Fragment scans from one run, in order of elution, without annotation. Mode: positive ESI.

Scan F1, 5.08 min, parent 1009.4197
183.1474:39 211.1431:27 226.1171:100 323.1703:19 341.1830:33 436.2568:29 511.2905:19 598.2999:17 624.3672:22 905.4866:18

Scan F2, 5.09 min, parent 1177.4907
198.1220:29 211.1452:26 226.1204:100 323.1700:19 327.1634:16 341.1800:80 436.2552:18 624.3702:26 640.3794:16 1060.6228:16

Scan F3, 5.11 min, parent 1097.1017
169.1318:26 183.1505:35 198.1233:25 199.1439:23 211.1447:48 226.1158:100 227.1194:21 323.1761:34 507.2248:25 1060.6145:22

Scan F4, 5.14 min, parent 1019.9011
183.1483:40 198.1223:23 211.1422:41 226.1164:100 323.1667:38 354.1769:35 436.2527:25 598.3055:25 624.3688:36 640.4003:26

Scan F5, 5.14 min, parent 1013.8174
183.1478:53 198.1215:23 211.1432:48 212.1404:18 226.1168:100 323.1710:37 327.1623:20 436.2556:37 453.2413:20 511.2844:21

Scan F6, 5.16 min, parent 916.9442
169.1326:24 183.1485:44 211.1442:39 217.1319:23 226.1180:100 323.1718:26 354.1778:23 436.2581:21 507.2221:21 640.3782:26

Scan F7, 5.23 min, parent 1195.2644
183.1467:73 198.1197:34 211.1427:45 226.1177:100 268.1275:75 286.1385:57 323.1703:45 381.2104:53 399.2242:62 436.2553:58

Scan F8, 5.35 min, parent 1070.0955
169.1378:14 183.1480:45 211.1416:20 226.1174:100 227.1196:21 436.2521:21 453.2371:14 598.3010:16 624.3626:13 640.3701:20

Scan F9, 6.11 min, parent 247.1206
98.9757:7 113.9611:6 113.9987:7 149.0728:6 204.0483:7 211.0972:20 213.1287:8 229.1088:10 230.1158:8 247.1226:100

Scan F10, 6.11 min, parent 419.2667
211.1006:12 229.1094:21 247.1211:42 248.1231:5 265.1308:100 266.1346:12 283.1429:12 288.1422:3 419.2634:3

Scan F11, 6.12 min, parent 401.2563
211.0597:4 211.0982:9 229.1102:21 230.1172:4 247.0812:4 247.1207:46 249.1515:8 265.1314:100 266.1365:15 283.1394:6

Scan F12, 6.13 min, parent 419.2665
211.0983:5 215.0201:4 229.1089:21 247.1193:61 248.1247:6 265.1323:100 266.1363:11 267.1407:4 283.1442:12 359.0710:5

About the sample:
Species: Homo sapiens
Mass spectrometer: maXis
Study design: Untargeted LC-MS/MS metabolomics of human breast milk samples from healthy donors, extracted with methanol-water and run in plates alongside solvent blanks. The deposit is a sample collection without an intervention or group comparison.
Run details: extract: methanol-water (4:1); method: positive ESI, C18 RP-UPLC, maXis Impact, 10 uL injection; material: breast milk; clinical group: healthy
